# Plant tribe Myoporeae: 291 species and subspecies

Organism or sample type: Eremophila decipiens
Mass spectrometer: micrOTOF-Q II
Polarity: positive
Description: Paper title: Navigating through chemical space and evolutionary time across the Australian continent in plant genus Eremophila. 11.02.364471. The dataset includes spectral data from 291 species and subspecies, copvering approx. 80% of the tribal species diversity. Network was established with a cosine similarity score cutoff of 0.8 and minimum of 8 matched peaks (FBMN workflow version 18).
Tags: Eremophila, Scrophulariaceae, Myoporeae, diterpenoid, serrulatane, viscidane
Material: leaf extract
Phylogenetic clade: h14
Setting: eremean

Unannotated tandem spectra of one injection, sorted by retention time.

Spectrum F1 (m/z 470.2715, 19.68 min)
{69.070, 18}
{105.068, 9}
{111.119, 8}
{131.053, 4}
{133.066, 18}
{161.160, 5}
{193.086, 98}
{194.091, 21}
{207.100, 7}
{215.112, 5}
{285.192, 5}
{303.196, 100}
{303.299, 6}
{304.200, 26}
{333.211, 4}
{409.233, 6}
{437.243, 23}
{437.465, 5}
{438.232, 7}

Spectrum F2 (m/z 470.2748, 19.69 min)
{69.070, 7}
{105.069, 6}
{111.120, 11}
{133.066, 11}
{151.075, 5}
{191.084, 5}
{191.123, 3}
{193.087, 100}
{194.087, 12}
{229.124, 4}
{285.186, 8}
{303.197, 68}
{304.198, 16}
{305.203, 3}
{410.240, 4}
{437.230, 10}
{438.250, 3}
{439.339, 3}

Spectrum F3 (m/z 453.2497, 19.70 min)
{69.070, 17}
{105.070, 8}
{111.117, 11}
{133.066, 5}
{175.079, 3}
{191.070, 3}
{193.086, 100}
{194.093, 10}
{285.184, 4}
{303.196, 29}
{304.200, 6}

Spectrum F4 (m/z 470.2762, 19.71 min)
{69.070, 11}
{105.069, 7}
{111.116, 11}
{133.066, 7}
{147.078, 2}
{191.072, 5}
{193.086, 100}
{194.090, 15}
{247.138, 2}
{285.186, 5}
{285.234, 2}
{303.196, 56}
{304.200, 11}
{437.230, 5}
{438.235, 3}

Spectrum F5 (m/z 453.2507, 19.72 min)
{69.070, 17}
{105.070, 8}
{111.117, 13}
{133.064, 5}
{175.076, 2}
{191.074, 3}
{193.086, 100}
{194.090, 10}
{205.085, 3}
{229.121, 2}
{285.188, 4}
{303.195, 32}
{304.201, 6}

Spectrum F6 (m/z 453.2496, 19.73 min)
{69.070, 15}
{105.070, 7}
{111.117, 11}
{133.065, 5}
{175.074, 3}
{191.070, 3}
{193.086, 100}
{194.091, 11}
{285.185, 3}
{303.195, 26}
{304.199, 6}

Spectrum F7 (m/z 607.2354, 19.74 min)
{547.223, 100}
{547.309, 51}
{548.255, 32}

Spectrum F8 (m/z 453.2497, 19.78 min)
{69.070, 15}
{105.070, 6}
{111.116, 11}
{133.065, 6}
{175.078, 2}
{191.072, 3}
{193.086, 100}
{194.089, 11}
{285.186, 2}
{303.196, 26}
{304.201, 5}

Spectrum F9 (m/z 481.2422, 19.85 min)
{105.070, 84}
{133.065, 32}
{189.058, 16}
{201.053, 13}
{203.074, 27}
{207.065, 49}
{215.070, 13}
{219.068, 23}
{221.081, 100}
{222.083, 18}
{229.089, 20}
{231.133, 15}
{235.098, 21}
{243.099, 13}
{247.099, 44}
{257.115, 19}
{275.122, 38}
{313.180, 86}
{314.181, 25}
{331.192, 53}
{332.196, 13}
{463.240, 19}

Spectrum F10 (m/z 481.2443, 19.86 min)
{105.069, 100}
{106.072, 12}
{133.063, 33}
{189.054, 15}
{201.055, 34}
{203.070, 37}
{207.065, 52}
{217.083, 16}
{219.070, 16}
{221.083, 86}
{229.086, 19}
{235.092, 12}
{243.097, 15}
{247.095, 48}
{248.102, 11}
{257.118, 19}
{275.124, 16}
{313.182, 98}
{314.185, 20}
{331.194, 77}
{332.203, 12}
{463.258, 15}

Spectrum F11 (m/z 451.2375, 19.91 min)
{69.069, 17}
{103.057, 9}
{105.072, 5}
{111.119, 8}
{131.049, 100}
{132.054, 11}
{149.058, 9}
{193.085, 89}
{194.089, 8}
{285.197, 8}
{303.195, 25}
{304.214, 9}
{376.246, 6}

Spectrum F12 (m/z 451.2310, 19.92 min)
{69.071, 16}
{70.075, 3}
{103.057, 4}
{105.034, 3}
{105.068, 4}
{111.119, 5}
{131.049, 100}
{132.052, 11}
{149.058, 8}
{150.073, 3}
{175.087, 4}
{177.056, 3}
{179.087, 3}
{191.069, 4}
{193.086, 48}
{194.108, 4}
{205.086, 5}
{303.192, 23}
{304.198, 7}
{315.075, 3}

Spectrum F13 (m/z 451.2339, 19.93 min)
{67.055, 3}
{69.070, 8}
{95.056, 3}
{103.055, 7}
{105.033, 3}
{105.069, 3}
{106.089, 3}
{111.119, 7}
{131.050, 100}
{132.055, 7}
{149.060, 6}
{191.076, 6}
{193.087, 46}
{194.090, 8}
{207.104, 3}
{285.195, 2}
{303.199, 16}
{304.190, 4}
{333.083, 2}

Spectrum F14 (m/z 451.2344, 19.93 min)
{69.068, 6}
{103.055, 11}
{105.067, 3}
{111.118, 5}
{131.049, 100}
{132.052, 12}
{133.061, 3}
{149.062, 3}
{150.063, 2}
{159.085, 2}
{191.078, 2}
{193.087, 44}
{194.089, 4}
{205.085, 3}
{229.122, 3}
{303.200, 12}
{304.196, 3}
{354.132, 2}

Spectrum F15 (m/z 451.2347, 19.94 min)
{69.069, 6}
{103.055, 6}
{111.115, 5}
{131.050, 100}
{132.052, 11}
{149.058, 6}
{193.087, 37}
{194.090, 5}
{285.184, 3}
{303.195, 9}
{304.201, 3}

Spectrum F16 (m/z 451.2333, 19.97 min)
{69.068, 5}
{103.054, 7}
{111.116, 6}
{131.050, 100}
{132.053, 10}
{149.062, 8}
{191.070, 2}
{193.086, 39}
{194.091, 6}
{303.194, 13}

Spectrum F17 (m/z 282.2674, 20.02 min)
{67.056, 16}
{69.070, 79}
{71.086, 27}
{79.051, 10}
{81.071, 32}
{83.086, 100}
{85.100, 28}
{86.059, 19}
{93.074, 14}
{95.084, 47}
{97.064, 28}
{97.100, 61}
{100.075, 34}
{107.086, 22}
{109.099, 20}
{111.082, 19}
{111.119, 22}
{114.090, 26}
{121.101, 34}
{125.097, 15}
{128.107, 12}
{135.117, 17}

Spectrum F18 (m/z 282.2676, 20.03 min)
{67.055, 18}
{69.070, 100}
{70.074, 11}
{71.085, 30}
{72.082, 19}
{81.069, 24}
{83.086, 80}
{85.100, 14}
{86.059, 23}
{93.070, 22}
{95.086, 27}
{97.064, 26}
{97.101, 49}
{100.076, 37}
{107.088, 26}
{109.101, 12}
{111.081, 16}
{111.118, 15}
{114.092, 33}
{121.101, 16}
{125.096, 10}
{135.119, 18}

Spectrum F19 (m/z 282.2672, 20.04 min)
{67.056, 14}
{69.070, 100}
{71.085, 30}
{79.054, 16}
{81.070, 41}
{83.086, 80}
{85.102, 14}
{86.059, 28}
{93.070, 22}
{95.085, 37}
{97.066, 31}
{97.102, 59}
{100.076, 29}
{107.084, 22}
{109.103, 16}
{111.079, 26}
{111.116, 23}
{114.090, 30}
{121.100, 18}
{128.109, 19}
{135.119, 18}
{149.133, 14}

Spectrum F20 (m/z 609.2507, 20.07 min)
{131.050, 61}
{591.257, 67}
{591.299, 100}
{592.288, 77}

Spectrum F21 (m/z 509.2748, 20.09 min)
{105.071, 31}
{133.065, 20}
{161.098, 20}
{191.075, 10}
{203.105, 11}
{205.089, 78}
{206.093, 9}
{221.081, 11}
{229.088, 18}
{229.157, 13}
{233.077, 9}
{243.177, 19}
{247.096, 100}
{248.108, 11}
{257.194, 12}
{273.225, 15}
{299.202, 80}
{300.203, 16}
{317.220, 20}
{318.215, 8}
{341.211, 43}
{342.211, 12}

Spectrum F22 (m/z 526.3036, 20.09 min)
{81.071, 10}
{105.071, 20}
{135.116, 16}
{205.086, 25}
{229.086, 14}
{233.076, 17}
{243.172, 10}
{247.098, 100}
{248.096, 23}
{261.114, 10}
{273.225, 23}
{299.200, 78}
{300.207, 15}
{315.223, 13}
{317.214, 23}
{341.210, 76}
{342.217, 21}
{342.278, 12}
{357.212, 13}
{359.217, 30}
{360.229, 12}
{491.284, 21}

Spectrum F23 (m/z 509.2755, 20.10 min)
{91.054, 10}
{105.071, 50}
{133.064, 13}
{161.097, 33}
{205.087, 81}
{229.089, 18}
{229.125, 11}
{229.157, 14}
{243.176, 15}
{247.097, 100}
{248.097, 21}
{257.190, 11}
{271.170, 10}
{271.205, 9}
{273.221, 26}
{281.185, 9}
{299.200, 86}
{300.203, 19}
{317.209, 23}
{341.213, 39}
{342.221, 12}
{359.220, 13}

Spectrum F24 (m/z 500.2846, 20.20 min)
{105.071, 38}
{106.075, 7}
{133.064, 39}
{151.112, 7}
{203.072, 14}
{207.066, 10}
{217.083, 8}
{221.081, 73}
{222.082, 16}
{231.102, 11}
{237.076, 13}
{259.129, 11}
{313.165, 8}
{315.196, 100}
{316.201, 19}
{331.194, 10}
{332.184, 7}
{333.205, 63}
{334.208, 14}
{465.261, 28}
{466.258, 16}
{481.259, 7}

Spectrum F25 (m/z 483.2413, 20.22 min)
{105.070, 85}
{106.074, 6}
{133.065, 25}
{177.057, 4}
{181.051, 4}
{203.071, 20}
{207.069, 10}
{217.086, 8}
{221.081, 100}
{222.086, 11}
{231.102, 6}
{235.099, 7}
{245.122, 6}
{245.149, 7}
{259.135, 11}
{273.186, 7}
{287.202, 5}
{315.195, 77}
{316.200, 16}
{333.207, 43}
{334.212, 10}
{465.268, 5}

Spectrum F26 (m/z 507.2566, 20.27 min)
{103.056, 5}
{105.076, 5}
{131.049, 100}
{132.052, 4}
{161.101, 12}
{205.087, 18}
{219.117, 6}
{229.086, 5}
{243.169, 6}
{247.100, 18}
{248.104, 5}
{261.102, 4}
{273.221, 4}
{299.197, 12}
{299.314, 6}
{300.208, 4}
{317.211, 6}
{449.291, 4}
{487.239, 9}
{488.245, 7}
{505.257, 14}
{505.354, 5}

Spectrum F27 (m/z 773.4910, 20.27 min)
{133.100, 6}
{149.136, 6}
{161.133, 8}
{173.151, 7}
{175.149, 7}
{241.199, 8}
{259.206, 34}
{260.200, 7}
{262.233, 6}
{333.241, 17}
{334.243, 11}
{335.257, 34}
{336.262, 11}
{398.427, 6}
{417.354, 6}
{607.329, 6}
{611.463, 100}
{612.474, 42}
{719.494, 6}
{737.472, 7}
{755.538, 9}
{756.501, 7}

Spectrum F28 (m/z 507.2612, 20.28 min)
{103.053, 7}
{105.069, 7}
{131.050, 100}
{132.054, 12}
{149.060, 4}
{161.097, 4}
{175.108, 3}
{203.102, 3}
{205.087, 22}
{206.112, 3}
{243.204, 3}
{247.106, 6}
{248.105, 3}
{257.196, 4}
{273.213, 3}
{299.207, 10}
{300.258, 3}
{317.213, 4}
{341.208, 7}
{487.264, 4}
{488.247, 4}
{505.250, 9}

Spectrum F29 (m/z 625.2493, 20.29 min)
{309.142, 42}
{312.191, 47}
{327.214, 56}
{477.239, 43}
{521.240, 60}
{538.257, 98}
{565.239, 50}
{566.241, 100}
{581.267, 69}

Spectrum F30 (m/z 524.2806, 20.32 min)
{69.063, 3}
{81.069, 10}
{103.052, 5}
{105.074, 4}
{109.100, 4}
{131.049, 100}
{132.053, 10}
{137.132, 12}
{205.087, 5}
{207.065, 8}
{221.085, 4}
{235.093, 4}
{247.097, 14}
{299.204, 6}
{315.193, 9}
{329.178, 5}
{333.214, 3}
{341.217, 3}
{341.277, 3}
{342.213, 4}
{357.207, 14}
{375.219, 4}

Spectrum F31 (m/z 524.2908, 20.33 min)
{81.070, 3}
{95.081, 2}
{103.054, 3}
{105.074, 4}
{109.103, 7}
{131.049, 100}
{132.052, 15}
{137.133, 5}
{161.095, 5}
{181.054, 3}
{205.086, 8}
{207.068, 5}
{221.081, 6}
{233.081, 3}
{247.098, 8}
{263.090, 5}
{299.231, 7}
{315.207, 4}
{329.174, 6}
{333.199, 5}
{357.210, 13}
{507.269, 4}

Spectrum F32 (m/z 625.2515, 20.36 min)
{109.103, 54}
{125.114, 66}
{239.158, 46}
{350.827, 46}
{521.242, 80}
{538.265, 76}
{538.358, 61}
{539.253, 57}
{565.243, 82}
{566.241, 100}
{581.264, 65}
{607.243, 95}

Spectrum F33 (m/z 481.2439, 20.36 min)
{81.069, 3}
{103.053, 3}
{105.070, 22}
{131.049, 100}
{132.052, 7}
{133.063, 7}
{137.130, 4}
{181.050, 4}
{203.068, 8}
{207.067, 6}
{207.137, 2}
{221.084, 27}
{222.085, 7}
{257.134, 2}
{259.134, 10}
{273.184, 3}
{315.196, 20}
{316.206, 3}
{333.211, 17}
{345.093, 4}
{346.091, 4}
{465.263, 3}

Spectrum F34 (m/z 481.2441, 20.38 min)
{103.053, 8}
{105.070, 5}
{131.049, 100}
{132.053, 11}
{149.060, 3}
{203.068, 5}
{207.065, 3}
{217.084, 2}
{221.081, 15}
{315.196, 13}
{333.206, 4}

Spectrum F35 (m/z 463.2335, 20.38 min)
{81.071, 7}
{103.054, 10}
{105.071, 20}
{123.113, 7}
{131.049, 100}
{132.053, 11}
{137.133, 6}
{215.084, 5}
{221.075, 12}
{235.090, 6}
{311.166, 5}
{315.199, 8}
{329.197, 5}

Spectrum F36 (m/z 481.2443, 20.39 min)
{103.055, 7}
{105.071, 2}
{131.050, 100}
{132.052, 12}
{149.063, 2}
{203.068, 4}
{207.067, 2}
{221.081, 11}
{315.196, 5}
{333.209, 4}

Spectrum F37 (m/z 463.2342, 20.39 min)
{81.069, 5}
{93.071, 4}
{103.056, 10}
{104.058, 4}
{105.071, 8}
{131.050, 100}
{132.053, 12}
{137.133, 7}
{171.146, 4}
{235.101, 5}
{259.138, 4}
{273.109, 5}
{311.171, 4}
{315.194, 4}

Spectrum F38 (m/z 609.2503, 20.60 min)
{359.192, 35}
{531.243, 43}
{591.243, 100}
{592.265, 48}
{593.281, 28}

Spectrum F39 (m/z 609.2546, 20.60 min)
{503.348, 29}
{576.386, 28}
{591.259, 100}
{592.249, 61}

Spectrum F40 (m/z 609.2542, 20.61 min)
{531.230, 27}
{550.392, 23}
{559.231, 32}
{574.318, 24}
{591.249, 100}
{592.258, 81}
{607.368, 22}

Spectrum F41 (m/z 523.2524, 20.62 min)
{103.053, 7}
{105.070, 11}
{131.050, 100}
{132.052, 14}
{133.064, 7}
{203.073, 4}
{221.079, 30}
{245.080, 4}
{245.116, 9}
{245.155, 7}
{259.130, 7}
{263.093, 21}
{287.194, 5}
{311.165, 6}
{315.193, 46}
{316.190, 6}
{333.209, 19}
{357.205, 42}
{358.211, 6}
{375.228, 10}
{505.268, 4}
{507.275, 9}

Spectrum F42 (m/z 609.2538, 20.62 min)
{131.043, 12}
{531.240, 17}
{549.247, 11}
{559.224, 21}
{583.165, 12}
{591.251, 100}
{592.259, 58}
{597.995, 13}

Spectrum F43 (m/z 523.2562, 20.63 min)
{103.052, 5}
{105.069, 15}
{106.073, 3}
{131.049, 100}
{132.050, 12}
{207.062, 5}
{221.083, 18}
{245.082, 4}
{245.149, 3}
{259.129, 4}
{263.088, 15}
{315.197, 30}
{316.193, 3}
{333.206, 13}
{355.189, 3}
{357.207, 33}
{358.216, 6}
{375.213, 5}
{505.243, 4}
{505.322, 3}
{507.263, 10}
{507.410, 4}

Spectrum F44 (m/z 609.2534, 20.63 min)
{476.249, 6}
{503.330, 6}
{515.240, 6}
{531.243, 15}
{532.258, 14}
{541.268, 7}
{549.273, 6}
{550.269, 12}
{559.229, 12}
{559.322, 9}
{570.522, 8}
{577.237, 7}
{591.266, 100}
{592.266, 40}
{592.330, 22}
{595.289, 7}

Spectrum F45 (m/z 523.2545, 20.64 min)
{103.054, 7}
{105.069, 12}
{131.050, 100}
{132.052, 13}
{133.066, 3}
{137.130, 3}
{207.077, 2}
{221.082, 13}
{245.083, 3}
{245.154, 3}
{259.129, 4}
{263.092, 9}
{315.197, 18}
{316.203, 3}
{333.209, 6}
{355.186, 4}
{357.206, 35}
{358.210, 8}
{375.218, 9}
{505.250, 4}
{506.291, 3}
{507.281, 4}

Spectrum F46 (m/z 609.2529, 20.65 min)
{531.237, 13}
{549.235, 6}
{559.233, 12}
{560.223, 6}
{591.258, 100}
{592.270, 35}
{593.260, 7}

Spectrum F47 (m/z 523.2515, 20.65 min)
{103.055, 6}
{105.070, 8}
{131.049, 100}
{132.052, 13}
{133.062, 4}
{207.065, 2}
{217.083, 3}
{221.081, 11}
{231.098, 2}
{245.117, 5}
{259.131, 4}
{259.171, 3}
{263.090, 11}
{315.200, 14}
{316.190, 4}
{333.208, 10}
{355.190, 3}
{357.207, 23}
{358.212, 4}
{375.219, 4}
{505.252, 3}
{507.265, 3}

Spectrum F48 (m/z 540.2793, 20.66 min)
{103.054, 13}
{105.066, 5}
{131.049, 100}
{132.053, 12}
{221.094, 6}
{263.090, 7}
{287.138, 4}
{299.174, 3}
{315.198, 11}
{316.226, 4}
{333.203, 12}
{334.210, 6}
{357.211, 29}
{358.206, 6}
{375.219, 15}
{505.271, 8}
{506.318, 4}
{507.270, 8}
{508.285, 4}

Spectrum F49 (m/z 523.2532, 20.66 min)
{103.053, 7}
{105.070, 6}
{131.050, 100}
{132.053, 8}
{133.066, 3}
{203.067, 3}
{221.080, 12}
{245.105, 3}
{260.204, 2}
{263.091, 10}
{315.196, 21}
{316.196, 4}
{333.209, 8}
{357.206, 25}
{358.211, 4}
{375.212, 5}
{505.262, 5}
{506.254, 2}
{507.278, 5}

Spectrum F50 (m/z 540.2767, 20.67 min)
{103.057, 5}
{105.073, 5}
{131.049, 100}
{132.052, 13}
{133.063, 4}
{221.099, 8}
{263.093, 22}
{313.176, 4}
{315.197, 26}
{316.196, 5}
{333.199, 18}
{357.208, 47}
{357.334, 4}
{358.210, 10}
{374.205, 4}
{375.216, 10}
{487.277, 4}
{505.259, 12}
{506.256, 5}
{507.275, 23}

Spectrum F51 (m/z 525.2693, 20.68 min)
{91.054, 6}
{103.053, 6}
{105.070, 42}
{131.049, 100}
{132.053, 18}
{133.062, 12}
{217.082, 6}
{221.083, 35}
{245.082, 6}
{245.121, 7}
{259.138, 10}
{263.091, 44}
{264.093, 7}
{315.198, 79}
{316.197, 15}
{333.207, 35}
{334.207, 10}
{357.206, 93}
{358.208, 28}
{375.214, 17}
{507.275, 19}
{508.272, 7}

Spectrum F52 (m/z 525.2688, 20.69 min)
{105.069, 39}
{131.049, 34}
{132.053, 6}
{133.064, 17}
{203.068, 6}
{221.081, 39}
{245.085, 8}
{259.131, 9}
{263.090, 42}
{264.095, 4}
{273.181, 5}
{315.195, 73}
{316.198, 19}
{333.206, 37}
{334.206, 9}
{357.207, 100}
{358.209, 26}
{375.220, 21}
{376.221, 5}
{465.276, 4}
{507.271, 14}
{508.279, 7}

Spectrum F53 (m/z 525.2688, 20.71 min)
{105.070, 39}
{131.049, 11}
{133.065, 14}
{217.088, 4}
{221.082, 31}
{222.085, 5}
{231.107, 3}
{245.084, 7}
{259.133, 8}
{263.092, 39}
{264.094, 6}
{273.184, 4}
{315.197, 63}
{316.198, 15}
{333.206, 30}
{334.211, 6}
{357.206, 100}
{358.211, 24}
{375.219, 16}
{376.223, 6}
{507.274, 15}
{508.283, 6}

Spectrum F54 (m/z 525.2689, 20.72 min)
{105.071, 44}
{131.049, 6}
{133.065, 15}
{203.071, 4}
{217.086, 4}
{221.082, 35}
{222.085, 4}
{245.082, 9}
{245.116, 6}
{259.134, 6}
{263.092, 41}
{264.095, 6}
{315.196, 71}
{316.199, 18}
{333.207, 32}
{334.208, 6}
{357.207, 100}
{358.210, 24}
{375.216, 19}
{376.219, 4}
{507.273, 16}
{508.278, 7}

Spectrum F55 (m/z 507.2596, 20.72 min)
{105.071, 100}
{106.071, 12}
{131.048, 12}
{133.066, 18}
{203.069, 14}
{217.084, 7}
{221.080, 60}
{231.099, 15}
{245.079, 50}
{246.085, 11}
{259.157, 14}
{263.093, 47}
{273.180, 9}
{297.187, 10}
{315.193, 76}
{316.202, 16}
{333.201, 15}
{337.184, 7}
{339.218, 8}
{357.206, 74}
{358.209, 14}
{447.252, 7}

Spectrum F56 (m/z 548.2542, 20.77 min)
{529.258, 100}
{530.270, 46}
{531.246, 12}

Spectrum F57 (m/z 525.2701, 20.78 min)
{105.070, 42}
{133.065, 12}
{203.070, 4}
{217.087, 5}
{221.082, 32}
{222.086, 3}
{231.105, 3}
{245.082, 9}
{259.134, 8}
{263.092, 39}
{264.095, 6}
{273.183, 3}
{315.197, 71}
{316.199, 15}
{333.208, 30}
{334.208, 7}
{357.207, 100}
{358.209, 25}
{375.217, 18}
{376.224, 4}
{507.274, 17}
{508.279, 6}

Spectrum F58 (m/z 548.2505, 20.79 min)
{529.256, 100}
{530.263, 29}
{531.267, 8}

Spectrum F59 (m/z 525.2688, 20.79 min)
{105.070, 37}
{106.075, 3}
{133.065, 14}
{203.074, 3}
{217.086, 4}
{221.081, 30}
{222.084, 4}
{245.083, 10}
{245.149, 4}
{259.133, 7}
{263.092, 39}
{264.095, 7}
{315.196, 70}
{316.200, 16}
{333.206, 31}
{334.210, 7}
{357.207, 100}
{358.209, 24}
{375.218, 17}
{376.220, 5}
{507.273, 17}
{508.275, 5}

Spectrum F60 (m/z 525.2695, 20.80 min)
{105.070, 41}
{106.073, 4}
{133.065, 13}
{203.069, 4}
{221.082, 33}
{222.085, 5}
{231.101, 3}
{245.083, 8}
{245.114, 6}
{259.132, 8}
{263.092, 44}
{264.095, 6}
{315.196, 72}
{316.199, 15}
{333.206, 31}
{334.209, 8}
{357.207, 100}
{358.210, 25}
{375.217, 18}
{376.219, 4}
{507.274, 18}
{508.279, 6}

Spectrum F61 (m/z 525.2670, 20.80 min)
{105.070, 39}
{106.074, 3}
{133.065, 11}
{203.069, 4}
{217.086, 3}
{221.081, 34}
{222.084, 4}
{245.083, 8}
{259.136, 7}
{263.092, 39}
{264.095, 7}
{315.196, 70}
{316.200, 15}
{333.207, 31}
{334.210, 6}
{357.207, 100}
{358.210, 24}
{375.218, 17}
{376.221, 4}
{465.264, 3}
{507.274, 17}
{508.280, 6}

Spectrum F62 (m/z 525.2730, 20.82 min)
{105.070, 40}
{106.073, 3}
{133.065, 10}
{203.069, 3}
{217.088, 4}
{221.081, 33}
{245.081, 8}
{259.134, 7}
{263.092, 37}
{264.096, 6}
{273.183, 4}
{315.196, 74}
{316.198, 15}
{333.206, 31}
{334.210, 7}
{357.205, 100}
{358.209, 23}
{375.216, 16}
{376.220, 5}
{465.262, 3}
{507.274, 19}
{508.276, 6}

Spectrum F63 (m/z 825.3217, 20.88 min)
{176.165, 42}
{657.269, 45}
{659.297, 47}
{807.324, 100}
{808.369, 81}
{814.172, 52}
{823.344, 56}
